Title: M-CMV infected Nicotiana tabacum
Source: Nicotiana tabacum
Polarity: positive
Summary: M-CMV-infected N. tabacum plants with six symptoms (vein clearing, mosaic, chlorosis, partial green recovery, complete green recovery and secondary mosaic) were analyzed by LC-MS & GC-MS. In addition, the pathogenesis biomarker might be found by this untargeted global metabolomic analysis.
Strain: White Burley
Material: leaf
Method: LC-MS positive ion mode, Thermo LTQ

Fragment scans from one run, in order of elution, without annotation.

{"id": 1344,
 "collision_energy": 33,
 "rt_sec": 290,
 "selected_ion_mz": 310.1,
 "peak_mz": [145.0,162.9,292.9],
 "relInt": [3,13,100]}

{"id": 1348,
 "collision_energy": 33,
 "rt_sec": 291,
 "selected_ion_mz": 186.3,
 "peak_mz": [56.9,70.9,84.8,99.1,109.9,154.0,157.0,166.9,168.0,169.0],
 "relInt": [71,100,72,9,5,4,5,15,14,27]}

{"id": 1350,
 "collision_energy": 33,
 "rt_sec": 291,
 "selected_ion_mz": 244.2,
 "peak_mz": [226.2],
 "relInt": [100]}

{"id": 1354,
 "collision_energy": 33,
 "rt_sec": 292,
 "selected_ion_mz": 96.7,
 "peak_mz": [68.9,96.9],
 "relInt": [1,100]}

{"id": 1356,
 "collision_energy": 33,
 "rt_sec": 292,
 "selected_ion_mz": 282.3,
 "peak_mz": [250.2,251.2],
 "relInt": [100,11]}

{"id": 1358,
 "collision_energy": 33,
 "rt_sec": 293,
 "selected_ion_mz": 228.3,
 "peak_mz": [95.0,96.9,108.9,175.1,176.3,193.1,194.2,210.3,211.1,212.2],
 "relInt": [3,4,4,54,4,100,5,52,72,4]}

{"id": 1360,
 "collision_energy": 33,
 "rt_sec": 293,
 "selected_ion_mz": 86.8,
 "peak_mz": [86.0,86.9],
 "relInt": [75,100]}

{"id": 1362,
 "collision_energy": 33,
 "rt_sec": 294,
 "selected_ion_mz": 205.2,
 "peak_mz": [149.0,168.9,170.0,173.0,186.2,187.0,188.0],
 "relInt": [9,10,37,4,68,100,9]}

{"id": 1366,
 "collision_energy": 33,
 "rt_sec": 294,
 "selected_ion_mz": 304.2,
 "peak_mz": [91.0,122.1,199.1,212.2,213.2,267.2,285.3,285.9,286.9],
 "relInt": [7,6,13,62,8,5,23,4,100]}

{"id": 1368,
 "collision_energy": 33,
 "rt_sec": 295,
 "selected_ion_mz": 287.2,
 "peak_mz": [88.1,101.9,106.0,199.2,213.2,229.2,244.3,268.5,269.3,270.3],
 "relInt": [6,6,10,4,5,9,6,10,60,100]}

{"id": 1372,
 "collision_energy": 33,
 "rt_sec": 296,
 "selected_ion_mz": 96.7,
 "peak_mz": [95.8,97.0],
 "relInt": [100,54]}

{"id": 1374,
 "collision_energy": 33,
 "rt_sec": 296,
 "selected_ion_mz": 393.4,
 "peak_mz": [361.3,362.3],
 "relInt": [100,19]}

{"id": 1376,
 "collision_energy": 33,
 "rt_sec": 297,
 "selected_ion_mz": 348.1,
 "peak_mz": [173.0,195.2,212.9,295.3,313.1],
 "relInt": [9,18,100,22,14]}

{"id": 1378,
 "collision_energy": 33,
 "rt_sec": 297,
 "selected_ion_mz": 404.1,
 "peak_mz": [387.1],
 "relInt": [100]}

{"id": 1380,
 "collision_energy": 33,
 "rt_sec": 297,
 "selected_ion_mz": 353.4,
 "peak_mz": [235.2,236.2,253.3,317.3,324.4,325.3,326.3,335.4,336.4],
 "relInt": [38,4,5,6,7,44,15,100,17]}

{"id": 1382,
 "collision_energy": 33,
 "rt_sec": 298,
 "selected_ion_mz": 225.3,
 "peak_mz": [99.9,101.1,143.0,207.1],
 "relInt": [100,6,7,6]}

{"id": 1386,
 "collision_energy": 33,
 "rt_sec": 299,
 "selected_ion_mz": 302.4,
 "peak_mz": [88.0,102.1,106.0,245.1,258.4,267.2,283.4,284.3,285.3],
 "relInt": [4,7,10,8,5,5,7,100,27]}

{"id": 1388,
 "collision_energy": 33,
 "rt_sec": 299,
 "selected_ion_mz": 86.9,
 "peak_mz": [68.9,86.9],
 "relInt": [1,100]}

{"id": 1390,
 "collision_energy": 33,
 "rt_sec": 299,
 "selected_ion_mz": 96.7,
 "peak_mz": [95.9,96.9],
 "relInt": [100,63]}

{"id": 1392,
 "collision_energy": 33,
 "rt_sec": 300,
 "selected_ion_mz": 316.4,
 "peak_mz": [105.9,245.3,262.4,263.3,280.4,281.4,298.3,299.3],
 "relInt": [13,4,3,5,56,10,100,16]}

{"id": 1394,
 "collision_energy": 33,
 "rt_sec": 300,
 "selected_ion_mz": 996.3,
 "peak_mz": [489.3,504.4,731.5,732.6,884.7,903.0,917.8,918.7,955.3,956.2],
 "relInt": [21,20,100,26,32,69,50,27,26,27]}

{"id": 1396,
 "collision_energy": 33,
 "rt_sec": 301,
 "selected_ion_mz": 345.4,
 "peak_mz": [193.2,298.1,299.1,302.3,309.2,312.3,313.5,326.5,327.3,328.4],
 "relInt": [7,14,8,11,13,14,10,48,100,20]}

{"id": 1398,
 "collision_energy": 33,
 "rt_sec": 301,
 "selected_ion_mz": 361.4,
 "peak_mz": [219.1,220.2,283.4,298.5,325.3,343.2,344.3],
 "relInt": [100,11,4,11,4,98,18]}

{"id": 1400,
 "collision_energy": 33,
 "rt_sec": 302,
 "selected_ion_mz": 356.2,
 "peak_mz": [195.1,197.1,267.0,285.2,303.2,320.6,321.4,325.4,338.0,339.2],
 "relInt": [16,100,7,7,18,7,21,8,88,7]}

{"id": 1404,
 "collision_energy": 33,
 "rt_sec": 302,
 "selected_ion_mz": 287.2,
 "peak_mz": [187.2,203.2,213.2,219.1,227.1,229.2,231.1,259.2,268.6,269.3],
 "relInt": [9,8,12,10,8,14,11,14,15,100]}

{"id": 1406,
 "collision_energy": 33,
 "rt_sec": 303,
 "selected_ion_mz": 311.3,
 "peak_mz": [237.2,255.1,293.1],
 "relInt": [28,43,100]}

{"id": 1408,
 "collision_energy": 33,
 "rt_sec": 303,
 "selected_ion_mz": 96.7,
 "peak_mz": [68.9,96.9],
 "relInt": [1,100]}

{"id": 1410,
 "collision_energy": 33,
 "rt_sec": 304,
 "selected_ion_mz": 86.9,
 "peak_mz": [68.9,86.9],
 "relInt": [1,100]}

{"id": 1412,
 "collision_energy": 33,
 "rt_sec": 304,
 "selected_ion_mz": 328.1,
 "peak_mz": [257.2,275.3,282.5,293.2,310.4,311.4],
 "relInt": [5,100,6,95,18,5]}

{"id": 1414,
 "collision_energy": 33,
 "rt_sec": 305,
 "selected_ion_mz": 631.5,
 "peak_mz": [381.4,469.4,470.5],
 "relInt": [4,100,21]}

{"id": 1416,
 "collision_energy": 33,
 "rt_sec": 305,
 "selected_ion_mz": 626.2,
 "peak_mz": [239.2,253.2,340.9,428.4,429.2,464.2],
 "relInt": [7,6,22,29,100,3]}

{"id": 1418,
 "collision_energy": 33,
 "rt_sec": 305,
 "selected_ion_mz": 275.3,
 "peak_mz": [119.1,133.0,159.1,173.2,199.1,201.1,213.3,239.2,256.4,257.2],
 "relInt": [15,11,10,19,10,16,18,29,18,100]}

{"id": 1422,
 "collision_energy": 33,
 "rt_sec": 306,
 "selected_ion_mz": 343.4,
 "peak_mz": [189.1,220.0,221.2,245.2,259.1,284.5,307.2,313.4,325.1,326.3],
 "relInt": [20,8,6,7,7,9,5,6,100,17]}

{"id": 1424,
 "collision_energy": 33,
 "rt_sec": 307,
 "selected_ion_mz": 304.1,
 "peak_mz": [199.2,227.2,229.2,243.1,247.2,257.4,267.3,285.2,286.3,286.9],
 "relInt": [13,10,7,10,8,13,19,100,29,57]}

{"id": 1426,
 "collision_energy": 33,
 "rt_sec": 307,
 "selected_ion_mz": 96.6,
 "peak_mz": [95.9,96.9],
 "relInt": [100,38]}

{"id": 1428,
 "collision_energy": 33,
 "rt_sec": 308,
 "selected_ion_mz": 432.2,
 "peak_mz": [415.2],
 "relInt": [100]}

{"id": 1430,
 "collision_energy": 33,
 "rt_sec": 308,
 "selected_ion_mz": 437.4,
 "peak_mz": [209.0,303.1,304.3,377.5,407.3,418.5,419.3],
 "relInt": [5,100,15,4,11,6,18]}

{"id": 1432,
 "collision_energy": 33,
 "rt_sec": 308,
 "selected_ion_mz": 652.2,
 "peak_mz": [253.1,355.0,454.4,455.1,490.3],
 "relInt": [8,12,15,100,6]}

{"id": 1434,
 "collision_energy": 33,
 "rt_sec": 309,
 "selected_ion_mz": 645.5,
 "peak_mz": [395.3,483.4,484.4],
 "relInt": [4,100,21]}

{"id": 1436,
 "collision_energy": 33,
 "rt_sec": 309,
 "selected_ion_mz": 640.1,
 "peak_mz": [253.1,341.0,354.9,442.2,443.0,478.1],
 "relInt": [8,8,9,7,100,4]}

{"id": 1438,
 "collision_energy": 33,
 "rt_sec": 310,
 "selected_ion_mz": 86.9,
 "peak_mz": [86.0,86.9],
 "relInt": [15,100]}

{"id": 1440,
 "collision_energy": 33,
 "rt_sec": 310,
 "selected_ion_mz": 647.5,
 "peak_mz": [483.5,484.5,485.5],
 "relInt": [30,100,16]}

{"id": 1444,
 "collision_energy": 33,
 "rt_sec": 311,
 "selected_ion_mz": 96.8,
 "peak_mz": [95.9,97.0],
 "relInt": [100,38]}

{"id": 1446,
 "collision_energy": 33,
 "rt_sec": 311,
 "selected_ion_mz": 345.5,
 "peak_mz": [247.3,260.4,291.5,299.3,303.2,309.4,327.1,328.4],
 "relInt": [21,4,5,5,5,6,100,28]}

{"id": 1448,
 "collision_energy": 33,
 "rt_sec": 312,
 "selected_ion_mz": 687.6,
 "peak_mz": [381.3,395.3,483.4,484.5],
 "relInt": [5,3,100,20]}

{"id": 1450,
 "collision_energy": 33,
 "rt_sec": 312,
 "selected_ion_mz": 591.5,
 "peak_mz": [165.2,428.5,429.5,505.2,530.7,545.2,559.6,567.1,572.3,580.0],
 "relInt": [8,100,84,8,14,10,8,7,6,9]}

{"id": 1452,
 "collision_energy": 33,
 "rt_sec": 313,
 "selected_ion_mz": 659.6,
 "peak_mz": [395.3,497.4,498.4],
 "relInt": [6,100,25]}

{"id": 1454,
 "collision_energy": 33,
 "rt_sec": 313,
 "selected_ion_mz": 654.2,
 "peak_mz": [253.2,354.9,456.3,457.0,492.2],
 "relInt": [10,20,10,100,4]}

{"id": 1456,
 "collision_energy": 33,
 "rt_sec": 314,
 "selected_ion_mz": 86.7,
 "peak_mz": [86.0,86.9],
 "relInt": [10,100]}

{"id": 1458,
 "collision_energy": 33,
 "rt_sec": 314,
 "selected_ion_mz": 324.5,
 "peak_mz": [100.1,112.9,221.3,262.4,280.3,287.4,288.3,305.6,306.4,307.3],
 "relInt": [29,10,10,8,9,24,22,45,100,20]}

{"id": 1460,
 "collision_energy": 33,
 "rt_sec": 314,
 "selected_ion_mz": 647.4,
 "peak_mz": [323.3,324.3,325.4],
 "relInt": [9,100,3]}

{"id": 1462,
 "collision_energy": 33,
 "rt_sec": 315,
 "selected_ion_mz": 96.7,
 "peak_mz": [95.9,97.0],
 "relInt": [100,38]}

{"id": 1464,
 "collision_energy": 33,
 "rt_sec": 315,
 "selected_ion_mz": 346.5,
 "peak_mz": [201.1,261.1,282.8,284.5,291.1,300.2,303.3,327.5,328.7,329.3],
 "relInt": [11,21,24,12,17,13,19,100,43,50]}

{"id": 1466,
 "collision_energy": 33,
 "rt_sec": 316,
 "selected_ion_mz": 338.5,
 "peak_mz": [163.1,226.1,240.2,254.4,268.2,282.4,303.3,304.4,321.4,322.4],
 "relInt": [6,6,7,7,6,6,69,10,100,12]}

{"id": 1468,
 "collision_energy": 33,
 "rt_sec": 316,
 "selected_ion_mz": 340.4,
 "peak_mz": [177.1,203.2,243.3,261.1,269.3,287.3,303.8,304.5,305.3,322.1],
 "relInt": [6,10,19,35,13,64,6,23,7,100]}

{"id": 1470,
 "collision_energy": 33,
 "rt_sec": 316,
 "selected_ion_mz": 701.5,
 "peak_mz": [395.3,497.4,498.4,599.4,683.4],
 "relInt": [9,100,19,3,6]}

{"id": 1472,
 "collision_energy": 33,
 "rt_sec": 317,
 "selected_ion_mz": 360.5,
 "peak_mz": [162.9,297.4,301.4,302.4,315.3,327.3,331.5,341.4,342.5,343.1],
 "relInt": [11,26,40,10,8,13,8,22,36,100]}

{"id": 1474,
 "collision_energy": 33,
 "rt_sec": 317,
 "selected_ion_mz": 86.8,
 "peak_mz": [54.9,69.0,86.8],
 "relInt": [1,1,100]}

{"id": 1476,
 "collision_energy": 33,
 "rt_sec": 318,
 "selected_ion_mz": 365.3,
 "peak_mz": [243.0,244.1,319.4,346.6,347.4],
 "relInt": [100,12,7,5,5]}

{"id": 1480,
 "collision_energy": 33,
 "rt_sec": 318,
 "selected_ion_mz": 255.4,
 "peak_mz": [130.1,131.2,156.1],
 "relInt": [100,7,12]}

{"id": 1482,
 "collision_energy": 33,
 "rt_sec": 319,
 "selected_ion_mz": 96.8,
 "peak_mz": [95.8,96.9],
 "relInt": [100,66]}

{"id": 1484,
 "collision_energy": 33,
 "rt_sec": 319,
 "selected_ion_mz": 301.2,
 "peak_mz": [171.0,245.0,246.2,255.3],
 "relInt": [11,100,12,6]}

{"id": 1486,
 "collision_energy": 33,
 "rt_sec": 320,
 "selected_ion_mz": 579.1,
 "peak_mz": [301.2],
 "relInt": [100]}

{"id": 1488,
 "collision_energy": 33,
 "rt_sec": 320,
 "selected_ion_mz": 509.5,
 "peak_mz": [185.1,203.1,259.2,347.3,441.0,471.9,472.7,477.7,499.4,501.0],
 "relInt": [17,88,89,83,20,100,43,18,13,12]}

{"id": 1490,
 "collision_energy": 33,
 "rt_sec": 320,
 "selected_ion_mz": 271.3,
 "peak_mz": [146.9,161.2,163.2,173.2,175.0,187.2,189.1,201.2,215.2,229.3],
 "relInt": [33,29,31,23,32,32,24,55,100,25]}

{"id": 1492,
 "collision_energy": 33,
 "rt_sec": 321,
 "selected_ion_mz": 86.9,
 "peak_mz": [86.9],
 "relInt": [100]}

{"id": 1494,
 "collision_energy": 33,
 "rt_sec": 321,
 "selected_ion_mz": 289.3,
 "peak_mz": [163.1,191.1,201.3,215.0,221.0,229.3,231.4,270.5,271.4,272.2],
 "relInt": [3,4,4,8,8,5,8,18,100,4]}

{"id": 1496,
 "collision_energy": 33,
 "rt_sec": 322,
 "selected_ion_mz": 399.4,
 "peak_mz": [199.1,299.3,300.3],
 "relInt": [28,100,6]}

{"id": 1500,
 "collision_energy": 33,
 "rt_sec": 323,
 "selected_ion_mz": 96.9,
 "peak_mz": [95.9,96.9],
 "relInt": [100,35]}

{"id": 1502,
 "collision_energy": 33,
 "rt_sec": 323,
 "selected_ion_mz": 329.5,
 "peak_mz": [216.0,251.1,253.4,261.1,293.4,296.6,297.4,310.5,311.2,312.3],
 "relInt": [18,27,21,19,19,19,25,45,100,42]}

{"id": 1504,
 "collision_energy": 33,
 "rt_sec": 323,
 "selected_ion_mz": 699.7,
 "peak_mz": [365.3,537.6,538.6],
 "relInt": [6,100,26]}

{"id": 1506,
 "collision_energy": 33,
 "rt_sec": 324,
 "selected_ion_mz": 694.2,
 "peak_mz": [353.4,443.5,491.5,497.4,521.5,659.6,661.1,663.0,663.8,676.7],
 "relInt": [61,19,24,100,18,35,17,53,19,24]}

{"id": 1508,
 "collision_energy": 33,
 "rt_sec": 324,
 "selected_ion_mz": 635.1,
 "peak_mz": [329.3,335.2,336.5,338.5,339.5,598.6,599.7,616.7,617.7,618.8],
 "relInt": [27,5,6,6,5,14,5,100,29,11]}

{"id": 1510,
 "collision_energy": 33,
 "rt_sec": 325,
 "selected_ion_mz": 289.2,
 "peak_mz": [123.0,133.1,135.1,161.2,187.2,215.2,229.2,231.2,245.3,271.3],
 "relInt": [4,5,4,4,3,7,3,31,10,100]}

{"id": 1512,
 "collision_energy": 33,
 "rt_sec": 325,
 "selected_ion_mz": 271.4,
 "peak_mz": [147.0,149.1,159.0,161.1,163.1,173.1,187.1,201.1,215.2,229.2],
 "relInt": [41,28,26,36,26,30,42,51,100,43]}

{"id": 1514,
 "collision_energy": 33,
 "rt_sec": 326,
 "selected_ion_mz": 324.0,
 "peak_mz": [100.0,277.4,280.3,287.5,288.4,291.1,305.4,306.3,307.4,308.6],
 "relInt": [15,14,14,27,22,63,59,100,17,19]}

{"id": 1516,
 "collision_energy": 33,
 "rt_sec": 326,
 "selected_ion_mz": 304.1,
 "peak_mz": [199.1,285.5,286.4,287.0],
 "relInt": [24,4,21,100]}

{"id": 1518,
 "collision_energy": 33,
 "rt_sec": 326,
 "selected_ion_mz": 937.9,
 "peak_mz": [497.6,519.4,659.7,660.6,681.5,682.5,775.6,776.7],
 "relInt": [5,6,62,17,100,29,9,4]}

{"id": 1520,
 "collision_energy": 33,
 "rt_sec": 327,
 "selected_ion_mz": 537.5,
 "peak_mz": [185.1,203.2,259.0,281.0,375.4,376.3,429.5,503.3,519.2,520.1],
 "relInt": [21,100,96,15,77,18,11,13,45,12]}

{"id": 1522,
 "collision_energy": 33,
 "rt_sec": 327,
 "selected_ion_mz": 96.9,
 "peak_mz": [95.8,97.0],
 "relInt": [100,30]}

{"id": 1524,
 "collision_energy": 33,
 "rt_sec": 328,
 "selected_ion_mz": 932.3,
 "peak_mz": [287.2,573.7,591.6,593.6,652.8,653.7,862.1,862.8,863.7,898.6],
 "relInt": [15,13,35,15,15,30,15,100,29,14]}

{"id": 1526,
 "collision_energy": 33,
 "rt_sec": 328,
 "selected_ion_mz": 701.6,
 "peak_mz": [365.2,539.5,540.6,683.4,684.4],
 "relInt": [5,100,21,67,11]}

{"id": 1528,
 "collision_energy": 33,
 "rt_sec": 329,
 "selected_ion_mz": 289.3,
 "peak_mz": [132.9,135.1,161.1,179.1,201.2,215.3,231.1,233.2,245.3,271.2],
 "relInt": [6,5,5,4,4,9,20,4,9,100]}

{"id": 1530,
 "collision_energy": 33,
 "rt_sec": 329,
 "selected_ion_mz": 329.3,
 "peak_mz": [187.1,282.4,311.2,312.4],
 "relInt": [7,12,100,16]}

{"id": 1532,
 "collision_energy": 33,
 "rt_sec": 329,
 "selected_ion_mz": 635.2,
 "peak_mz": [329.2],
 "relInt": [100]}

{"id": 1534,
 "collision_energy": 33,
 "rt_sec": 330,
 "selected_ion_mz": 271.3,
 "peak_mz": [147.0,159.1,161.1,173.1,175.2,187.1,189.2,201.3,215.1,229.3],
 "relInt": [27,31,29,46,19,39,26,66,100,41]}

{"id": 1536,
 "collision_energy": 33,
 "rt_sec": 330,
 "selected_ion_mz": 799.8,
 "peak_mz": [519.4,520.6,521.5,522.5],
 "relInt": [100,28,82,20]}

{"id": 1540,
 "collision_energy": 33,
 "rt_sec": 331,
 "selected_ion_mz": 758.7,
 "peak_mz": [281.2,455.5,496.5,502.4,519.4,579.8,722.2,723.6,739.9,740.8],
 "relInt": [34,51,46,100,46,47,59,47,50,48]}

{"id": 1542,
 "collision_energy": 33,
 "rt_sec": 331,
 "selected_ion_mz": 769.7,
 "peak_mz": [491.4,492.4,519.5,520.5],
 "relInt": [100,21,44,10]}

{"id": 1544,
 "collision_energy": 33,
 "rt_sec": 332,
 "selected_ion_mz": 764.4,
 "peak_mz": [335.4,455.3,485.3,487.5,519.5,567.6,585.6,705.8,733.7,745.8],
 "relInt": [4,12,6,9,20,11,65,6,100,5]}

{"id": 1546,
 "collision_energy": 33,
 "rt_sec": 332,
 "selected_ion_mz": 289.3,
 "peak_mz": [132.9,135.1,215.2,229.2,231.2,245.2,271.3],
 "relInt": [5,4,6,3,14,7,100]}

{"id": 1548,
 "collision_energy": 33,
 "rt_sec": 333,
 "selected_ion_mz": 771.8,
 "peak_mz": [491.5,492.5,493.5,519.6,520.5,521.6],
 "relInt": [100,77,14,35,33,5]}

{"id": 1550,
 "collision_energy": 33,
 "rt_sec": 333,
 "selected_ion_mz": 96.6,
 "peak_mz": [54.9,96.9],
 "relInt": [1,100]}

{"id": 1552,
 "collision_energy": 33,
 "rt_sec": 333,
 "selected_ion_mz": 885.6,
 "peak_mz": [547.4,548.5,575.4,579.5,607.5,608.6,857.8,858.8],
 "relInt": [50,12,3,5,100,20,16,6]}

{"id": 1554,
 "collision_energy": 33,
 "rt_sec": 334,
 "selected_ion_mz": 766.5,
 "peak_mz": [335.5,567.6,568.6,585.7,586.6,729.7],
 "relInt": [5,14,7,100,44,4]}

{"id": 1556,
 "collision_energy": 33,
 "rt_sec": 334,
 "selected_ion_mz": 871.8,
 "peak_mz": [533.4,534.5,592.7,593.6,594.6],
 "relInt": [49,15,25,100,31]}

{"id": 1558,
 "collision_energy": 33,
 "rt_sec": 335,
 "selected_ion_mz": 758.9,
 "peak_mz": [265.1,281.1,282.2,298.7,341.2,415.3,429.1,481.6,503.0,504.1],
 "relInt": [12,100,19,34,23,14,45,18,50,17]}

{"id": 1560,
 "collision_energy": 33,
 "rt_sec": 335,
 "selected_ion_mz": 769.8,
 "peak_mz": [491.5,492.4,519.5,520.4],
 "relInt": [100,19,43,10]}

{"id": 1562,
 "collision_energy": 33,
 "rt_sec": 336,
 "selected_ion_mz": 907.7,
 "peak_mz": [553.3,554.4,628.6,629.4,630.5],
 "relInt": [100,30,4,16,4]}

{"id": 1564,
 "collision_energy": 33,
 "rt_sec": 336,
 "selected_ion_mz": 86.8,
 "peak_mz": [55.0,69.0,86.9],
 "relInt": [1,1,100]}

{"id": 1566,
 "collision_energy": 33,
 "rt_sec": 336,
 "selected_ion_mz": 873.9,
 "peak_mz": [533.6,534.6,535.6,592.7,593.6,594.5,595.5],
 "relInt": [40,16,3,16,100,38,8]}

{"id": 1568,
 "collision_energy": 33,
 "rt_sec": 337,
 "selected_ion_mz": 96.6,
 "peak_mz": [95.8,96.9],
 "relInt": [100,21]}

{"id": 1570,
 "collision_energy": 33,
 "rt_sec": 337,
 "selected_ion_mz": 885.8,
 "peak_mz": [547.5,548.5,579.6,607.5,608.6,857.8,858.7],
 "relInt": [48,14,4,100,24,16,7]}

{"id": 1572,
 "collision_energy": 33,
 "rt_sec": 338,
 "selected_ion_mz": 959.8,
 "peak_mz": [519.6,681.6,682.6,797.6],
 "relInt": [7,100,29,6]}

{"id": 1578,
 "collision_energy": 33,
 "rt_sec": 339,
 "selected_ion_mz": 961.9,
 "peak_mz": [519.5,681.7,682.6,683.6,797.7],
 "relInt": [5,100,36,9,5]}

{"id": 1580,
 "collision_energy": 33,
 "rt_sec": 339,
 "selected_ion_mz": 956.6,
 "peak_mz": [335.3,521.6,595.7,596.7,613.6,614.7,757.6],
 "relInt": [6,4,15,5,100,32,7]}

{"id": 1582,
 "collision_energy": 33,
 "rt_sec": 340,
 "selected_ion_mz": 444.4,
 "peak_mz": [261.3,387.4,401.1,415.6,416.4,417.4,427.2,428.7,429.5,430.4],
 "relInt": [11,10,9,26,74,39,54,26,25,100]}

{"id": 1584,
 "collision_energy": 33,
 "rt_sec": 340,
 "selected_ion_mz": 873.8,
 "peak_mz": [533.5,534.5,535.6,592.5,593.4,594.5,595.4],
 "relInt": [41,17,3,17,100,37,8]}

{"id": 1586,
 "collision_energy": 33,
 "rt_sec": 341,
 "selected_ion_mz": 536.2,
 "peak_mz": [281.1,298.8,415.2,462.4,463.5,503.1,519.0],
 "relInt": [81,32,3,4,11,68,100]}

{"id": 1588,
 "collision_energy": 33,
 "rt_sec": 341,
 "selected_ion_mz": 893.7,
 "peak_mz": [539.5,540.5,615.4],
 "relInt": [100,27,7]}

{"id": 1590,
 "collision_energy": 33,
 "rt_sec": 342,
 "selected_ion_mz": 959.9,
 "peak_mz": [519.5,681.6,682.6,797.7],
 "relInt": [7,100,28,6]}

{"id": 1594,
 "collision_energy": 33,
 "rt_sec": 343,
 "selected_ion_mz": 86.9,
 "peak_mz": [69.0,86.8],
 "relInt": [1,100]}

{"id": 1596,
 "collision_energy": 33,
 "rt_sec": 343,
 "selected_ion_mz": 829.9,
 "peak_mz": [333.4,453.4,519.5,520.5,535.5,551.5,552.6,667.6,691.7,731.6],
 "relInt": [6,3,100,24,5,75,17,3,4,6]}

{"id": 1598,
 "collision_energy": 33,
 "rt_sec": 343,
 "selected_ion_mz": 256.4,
 "peak_mz": [88.0,101.9,116.1,130.0,144.1,158.1,172.0,186.2,200.2,214.3],
 "relInt": [97,100,39,28,22,22,20,20,22,13]}

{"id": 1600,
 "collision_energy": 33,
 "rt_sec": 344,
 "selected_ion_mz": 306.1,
 "peak_mz": [123.0,179.2,205.3,215.1,231.4,233.2,261.2,271.2,288.1,289.3],
 "relInt": [4,5,8,16,4,20,3,39,4,100]}

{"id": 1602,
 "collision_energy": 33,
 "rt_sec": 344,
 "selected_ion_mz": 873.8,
 "peak_mz": [533.5,534.5,535.6,592.5,593.6,594.5,595.5],
 "relInt": [37,15,3,10,100,36,7]}

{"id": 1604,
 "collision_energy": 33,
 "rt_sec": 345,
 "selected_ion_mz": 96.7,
 "peak_mz": [95.9,97.0],
 "relInt": [100,25]}

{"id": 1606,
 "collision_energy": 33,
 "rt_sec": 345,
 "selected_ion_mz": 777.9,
 "peak_mz": [495.6,497.5,498.6,521.5,522.5],
 "relInt": [6,63,13,100,19]}
